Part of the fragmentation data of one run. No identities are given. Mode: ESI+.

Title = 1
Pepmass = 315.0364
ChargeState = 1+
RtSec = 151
300.1809 (2)
298.2765 (7)
297.2601 (71)
287.1682 (32)
283.9238 (4)
283.0266 (100)
269.3009 (3)
256.1920 (2)
255.1898 (15)
243.2708 (2)
233.2185 (2)
219.1002 (6)
151.1961 (2)

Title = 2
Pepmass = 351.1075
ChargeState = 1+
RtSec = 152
334.2921 (10)
333.2606 (100)
332.3606 (39)
331.2730 (4)
324.1682 (5)
323.3208 (11)
321.1096 (8)
319.2544 (7)
315.0706 (4)
309.2252 (12)
308.2549 (10)
305.3110 (27)
304.3338 (9)
301.9738 (3)
294.9439 (4)
293.0246 (12)
292.1453 (21)
291.1352 (18)
269.0530 (15)
254.9386 (4)
254.2036 (13)
249.2130 (7)
246.1053 (4)
236.9582 (27)
218.2233 (21)
211.1703 (38)
210.2209 (53)
209.1777 (7)
192.0944 (19)
172.0200 (3)
171.1877 (13)
165.0532 (8)
163.0708 (6)
136.0031 (4)
115.0513 (8)
111.9184 (5)

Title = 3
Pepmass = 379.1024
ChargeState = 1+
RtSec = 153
370.8240 (97)
367.2274 (4)
362.2479 (6)
361.2520 (60)
347.2456 (13)
346.2126 (5)
343.1038 (3)
337.1431 (3)
335.1894 (15)
333.2288 (6)
321.1264 (100)
319.9959 (3)
319.1426 (11)
306.0192 (3)
297.1916 (7)
294.2078 (4)
292.2145 (4)
291.1553 (13)
289.2041 (7)
287.2760 (28)
274.1645 (4)
272.3026 (3)
271.2657 (3)
267.2624 (3)
266.3238 (9)
239.2673 (10)
235.2655 (3)
231.1762 (6)
229.2772 (3)
223.2737 (3)
209.1577 (3)
186.9835 (3)
182.9275 (3)
177.1078 (3)
176.2089 (3)
133.0973 (3)

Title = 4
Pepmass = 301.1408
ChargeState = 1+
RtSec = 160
289.8287 (2)
284.1125 (2)
283.1074 (16)
272.1491 (8)
269.1393 (3)
257.1257 (3)
256.1166 (3)
255.1128 (100)
245.0791 (9)
241.0974 (10)
219.0971 (4)
180.1040 (2)
128.9531 (10)

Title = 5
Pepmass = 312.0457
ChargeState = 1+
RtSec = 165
295.1325 (4)
248.0432 (37)
167.0080 (17)
144.8634 (100)

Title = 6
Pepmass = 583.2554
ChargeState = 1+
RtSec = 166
583.2620 (100)
566.2737 (9)
565.2438 (8)
539.3336 (7)
299.1136 (13)
298.1022 (3)
297.1102 (69)
296.1015 (9)
295.0682 (7)

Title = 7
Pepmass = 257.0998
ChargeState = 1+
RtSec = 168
240.2643 (4)
239.2701 (17)
225.2008 (5)
214.0180 (4)
211.2262 (14)
183.0948 (4)
159.9661 (2)
159.0782 (100)
131.0136 (8)
126.1313 (4)
117.1128 (17)

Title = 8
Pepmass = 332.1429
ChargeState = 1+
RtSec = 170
324.8730 (12)
310.7239 (11)
274.9110 (29)
237.9762 (10)
230.2757 (14)
227.0484 (12)
210.0495 (23)
203.0549 (13)
144.9274 (45)
135.0515 (14)
128.9535 (100)
106.9561 (13)
93.0458 (13)
93.0329 (14)

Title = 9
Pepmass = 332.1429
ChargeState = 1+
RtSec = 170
325.1236 (2)
315.2152 (63)
314.3399 (19)
313.2948 (4)
297.2414 (2)
291.1175 (2)
289.3441 (4)
287.3271 (6)
274.8970 (5)
273.0490 (100)
265.2527 (4)
250.9860 (17)
250.2549 (3)
242.2355 (10)
239.0187 (4)
232.1267 (7)
211.1482 (5)
210.1430 (10)
199.0911 (8)
192.2342 (5)
169.0729 (8)
168.1002 (5)
148.1176 (4)
136.0959 (3)
85.0269 (4)

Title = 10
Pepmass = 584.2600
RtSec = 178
584.2569 (56)
569.2456 (14)
567.2422 (33)
566.2883 (15)
565.4438 (3)
552.2431 (6)
540.2858 (27)
539.2377 (3)
525.2701 (21)
511.2213 (26)
508.2948 (6)
467.2336 (12)
462.2325 (5)
460.2327 (3)
449.2403 (3)
447.2537 (4)
394.1813 (3)
392.1917 (3)
335.1334 (6)
309.0683 (9)
301.1551 (5)
300.0990 (20)
299.0968 (100)
298.0787 (19)
297.0665 (36)
296.1242 (3)
286.0807 (83)
285.1005 (6)
284.0748 (15)
275.0657 (9)

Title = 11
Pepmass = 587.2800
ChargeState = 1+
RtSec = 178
587.2762 (5)
301.1444 (67)
300.1421 (100)
299.1390 (64)
298.1273 (2)
297.1241 (2)

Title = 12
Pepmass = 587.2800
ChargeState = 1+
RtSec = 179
301.0772 (67)
300.0898 (100)
299.1097 (63)

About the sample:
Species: Homo sapiens
Instrument: LTQ Velos ETD
Study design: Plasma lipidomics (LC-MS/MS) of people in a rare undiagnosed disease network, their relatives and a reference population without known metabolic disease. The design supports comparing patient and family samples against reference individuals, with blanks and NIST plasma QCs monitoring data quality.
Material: blood plasma
Method: LC-MS/MS lipidomics positive mode
Clinical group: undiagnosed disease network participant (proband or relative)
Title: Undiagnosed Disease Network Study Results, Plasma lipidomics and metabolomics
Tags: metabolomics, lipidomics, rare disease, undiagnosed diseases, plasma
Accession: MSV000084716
